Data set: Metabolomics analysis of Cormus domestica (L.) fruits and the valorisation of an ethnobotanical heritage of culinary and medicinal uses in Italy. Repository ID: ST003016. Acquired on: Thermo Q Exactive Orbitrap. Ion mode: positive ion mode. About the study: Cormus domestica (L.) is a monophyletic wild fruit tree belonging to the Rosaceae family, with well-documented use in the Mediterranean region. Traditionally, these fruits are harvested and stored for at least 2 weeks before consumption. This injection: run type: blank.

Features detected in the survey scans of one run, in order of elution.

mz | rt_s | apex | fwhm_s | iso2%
362.191 | 361 | 3.2e5 | 2 | -
171.149 | 362 | 1.9e6 | 8 | -
143.034 | 362 | 7.8e5 | 5 | -
193.131 | 362 | 5.4e5 | 7 | -
125.986 | 362 | 2.0e6 | 6 | -
149.023 | 362 | 5.1e5 | 41 | -
127.075 | 362 | 3.9e5 | 3 | -
193.119 | 363 | 3.3e5 | 15 | -
253.141 | 364 | 1.1e6 | 11 | -
211.133 | 365 | 3.7e5 | 5 | -
183.099 | 365 | 4.6e5 | 7 | -
174.149 | 366 | 4.7e5 | 11 | -
279.120 | 366 | 2.7e5 | 7 | -
197.114 | 366 | 1.1e6 | 6 | -
196.130 | 366 | 3.2e5 | 11 | -
125.986 | 367 | 2.0e6 | 5 | -
143.034 | 367 | 8.3e5 | 4 | -
127.075 | 368 | 3.9e5 | 10 | -
143.034 | 368 | 7.3e5 | 2 | -
381.726 | 368 | 4.1e5 | 3 | -
233.078 | 368 | 3.6e5 | 5 | -
276.180 | 368 | 3.5e5 | 6 | -
395.706 | 368 | 3.0e5 | 2 | -
253.104 | 368 | 9.6e5 | 6 | -
388.716 | 368 | 3.1e5 | 2 | -
224.126 | 368 | 2.9e5 | 4 | -
171.979 | 370 | 9.7e5 | 283 | -
125.986 | 370 | 2.2e6 | 4 | -
143.034 | 371 | 8.0e5 | 5 | -
274.201 | 371 | 3.3e5 | 10 | -
129.091 | 371 | 1.0e6 | 7 | -
246.170 | 371 | 3.5e5 | 5 | -
251.125 | 372 | 2.4e6 | 6 | -
267.120 | 372 | 2.4e6 | 4 | -
230.175 | 372 | 8.9e5 | 4 | -
167.107 | 372 | 2.1e6 | 4 | -
195.138 | 372 | 1.5e6 | 4 | -
258.206 | 372 | 1.4e6 | 4 | -
213.149 | 372 | 9.6e5 | 4 | -
121.101 | 372 | 8.8e5 | 5 | -
262.165 | 372 | 2.8e5 | 4 | -
235.154 | 373 | 1.4e6 | 3 | -
280.212 | 373 | 1.4e6 | 3 | -
117.091 | 373 | 1.2e6 | 3 | -
252.180 | 373 | 1.1e6 | 3 | -
145.086 | 373 | 1.0e6 | 3 | -
125.986 | 374 | 2.2e6 | 3 | -
153.091 | 374 | 6.6e5 | 155 | -
206.139 | 374 | 5.6e5 | 4 | -
164.143 | 374 | 3.4e5 | 6 | -
307.151 | 374 | 2.7e5 | 67 | -
217.143 | 374 | 1.5e6 | 4 | -
189.112 | 374 | 4.3e5 | 4 | -
171.102 | 374 | 3.4e5 | 7 | -
203.128 | 374 | 8.9e5 | 4 | -
285.167 | 374 | 4.8e5 | 4 | -
192.099 | 374 | 4.7e5 | 6 | -
143.034 | 375 | 7.4e5 | 3 | -
403.739 | 375 | 3.0e5 | 2 | -
170.117 | 375 | 3.0e5 | 7 | -
229.141 | 375 | 1.7e6 | 5 | -
207.159 | 375 | 6.8e5 | 4 | -
252.217 | 375 | 3.7e5 | 4 | -
217.047 | 376 | 4.0e5 | 6 | -
127.075 | 376 | 3.9e5 | 8 | -
195.066 | 376 | 3.6e5 | 27 | -
163.039 | 376 | 5.4e5 | 9 | -
249.110 | 376 | 5.7e5 | 6 | -
125.986 | 377 | 2.3e6 | 3 | -
249.146 | 377 | 4.9e5 | 3 | -
130.123 | 377 | 3.5e5 | 12 | -
143.034 | 378 | 7.4e5 | 2 | -
241.104 | 379 | 1.7e6 | 4 | -
115.075 | 379 | 9.8e5 | 7 | -
240.196 | 379 | 5.2e5 | 5 | -
213.112 | 380 | 2.4e6 | 3 | -
230.139 | 380 | 1.7e6 | 3 | -
279.090 | 380 | 4.4e5 | 4 | -
233.094 | 380 | 4.2e5 | 4 | -
258.170 | 380 | 4.1e5 | 3 | -
227.126 | 380 | 1.0e6 | 6 | -
149.023 | 380 | 3.5e5 | 12 | -
149.096 | 381 | 2.8e5 | 5 | -
311.146 | 381 | 2.7e5 | 5 | -
127.112 | 381 | 7.1e5 | 7 | -
125.986 | 382 | 2.5e6 | 5 | -
143.034 | 383 | 6.9e5 | 3 | -
192.175 | 383 | 6.5e5 | 4 | -
233.115 | 383 | 6.0e5 | 3 | -
211.133 | 383 | 5.2e5 | 5 | -
222.056 | 384 | 5.6e5 | 4 | -
200.074 | 384 | 5.1e5 | 4 | -
209.078 | 385 | 2.4e6 | 6 | -
329.193 | 385 | 2.7e5 | 7 | -
169.086 | 385 | 7.7e5 | 11 | -
186.149 | 385 | 5.3e5 | 5 | -
262.216 | 385 | 2.7e5 | 3 | -
278.211 | 386 | 7.4e5 | 3 | -
301.162 | 386 | 3.4e5 | 9 | -
143.034 | 387 | 8.2e5 | 4 | -
293.136 | 387 | 9.4e5 | 5 | -
216.159 | 387 | 2.7e5 | 6 | -
203.128 | 388 | 8.8e5 | 4 | -
127.075 | 388 | 3.6e5 | 12 | -
189.112 | 389 | 7.1e5 | 4 | -
171.102 | 389 | 3.1e5 | 5 | -
236.126 | 390 | 2.9e5 | 4 | -
197.114 | 390 | 9.6e5 | 4 | -
165.088 | 390 | 3.5e5 | 6 | -
149.023 | 391 | 3.4e5 | 2 | -
162.991 | 392 | 1.4e6 | 16 | -
143.034 | 392 | 7.4e5 | 5 | -
218.175 | 392 | 4.6e5 | 4 | -
128.980 | 392 | 1.1e6 | 275 | -
200.201 | 392 | 7.4e5 | 4 | -
297.196 | 392 | 4.9e5 | 5 | -
241.203 | 392 | 3.2e5 | 3 | -
213.109 | 394 | 4.9e5 | 6 | -
243.156 | 394 | 5.3e5 | 5 | -
143.034 | 394 | 6.8e5 | 2 | -
287.162 | 395 | 4.6e5 | 3 | -
187.126 | 395 | 4.5e5 | 9 | -
227.126 | 395 | 5.4e5 | 13 | -
247.169 | 395 | 2.8e5 | 3 | -
249.146 | 396 | 4.6e5 | 6 | -
178.159 | 396 | 4.3e5 | 4 | -
144.138 | 396 | 9.1e5 | 6 | -
201.148 | 396 | 4.7e5 | 6 | -
143.034 | 396 | 7.0e5 | 10 | -
127.075 | 397 | 3.6e5 | 2 | -
418.783 | 397 | 3.4e5 | 3 | -
353.145 | 398 | 1.9e6 | 3 | -
327.178 | 398 | 1.2e6 | 4 | -
274.201 | 398 | 2.7e5 | 6 | -
299.146 | 398 | 5.1e5 | 3 | -
255.149 | 398 | 3.7e5 | 4 | -
251.125 | 399 | 1.3e6 | 6 | -
279.120 | 399 | 6.6e5 | 4 | -
157.050 | 399 | 2.9e5 | 4 | -
322.186 | 399 | 3.0e5 | 3 | -
277.128 | 399 | 6.7e5 | 3 | -
246.170 | 399 | 2.6e5 | 5 | -
469.277 | 400 | 8.0e5 | 3 | -
269.136 | 400 | 5.0e5 | 18 | -
109.065 | 400 | 6.8e5 | 10 | -
179.107 | 400 | 3.1e5 | 15 | -
197.115 | 400 | 1.9e6 | 4 | -
291.157 | 400 | 4.9e5 | 3 | -
216.196 | 400 | 4.3e5 | 4 | -
127.075 | 400 | 3.6e5 | 4 | -
175.133 | 401 | 3.3e5 | 4 | -
173.093 | 401 | 3.1e5 | 4 | -
189.112 | 401 | 2.9e5 | 6 | -
185.153 | 401 | 8.0e5 | 3 | -
167.143 | 401 | 7.3e5 | 3 | -
149.023 | 401 | 3.6e5 | 11 | -
165.091 | 401 | 2.8e5 | 18 | -
207.135 | 401 | 1.7e6 | 3 | -
162.991 | 403 | 1.3e6 | 7 | -
309.227 | 403 | 6.9e5 | 7 | -
183.099 | 403 | 3.6e5 | 5 | -
331.209 | 403 | 2.2e6 | 7 | -
279.157 | 405 | 1.2e6 | 4 | -
117.091 | 406 | 1.5e6 | 29 | -
149.023 | 406 | 3.4e5 | 7 | -
293.136 | 406 | 7.9e5 | 6 | -
143.033 | 406 | 6.7e5 | 2 | -
162.991 | 406 | 1.4e6 | 1 | -
236.168 | 406 | 1.2e6 | 44 | -
241.141 | 407 | 6.6e5 | 5 | -
293.172 | 407 | 5.4e5 | 18 | -
211.130 | 407 | 4.7e5 | 4 | -
167.143 | 408 | 1.0e6 | 4 | -
231.135 | 408 | 2.7e5 | 3 | -
162.991 | 408 | 1.2e6 | 2 | -
185.153 | 408 | 9.6e5 | 4 | -
143.034 | 408 | 6.9e5 | 3 | -
300.217 | 408 | 2.8e5 | 4 | -
277.141 | 408 | 1.3e6 | 5 | -
383.110 | 408 | 9.4e5 | 3 | -
345.154 | 409 | 8.3e5 | 3 | -
362.181 | 409 | 6.7e5 | 3 | -
269.099 | 409 | 5.2e5 | 3 | -
390.212 | 409 | 2.7e5 | 2 | -
155.106 | 409 | 2.6e6 | 5 | -
127.075 | 409 | 3.4e5 | 3 | -
173.117 | 409 | 5.5e5 | 5 | -
137.096 | 409 | 5.4e5 | 6 | -
271.152 | 409 | 3.0e5 | 14 | -
162.992 | 410 | 1.3e6 | 3 | -
184.133 | 410 | 9.2e5 | 4 | -
295.152 | 410 | 8.7e5 | 4 | -
289.177 | 410 | 5.4e5 | 3 | -
206.115 | 410 | 8.2e5 | 4 | -
267.195 | 410 | 3.6e5 | 4 | -
135.080 | 411 | 3.2e5 | 11 | -
475.325 | 411 | 4.3e5 | 3 | -
288.105 | 412 | 4.0e5 | 3 | -
255.120 | 412 | 3.6e5 | 7 | -
241.029 | 412 | 6.5e5 | 4 | -
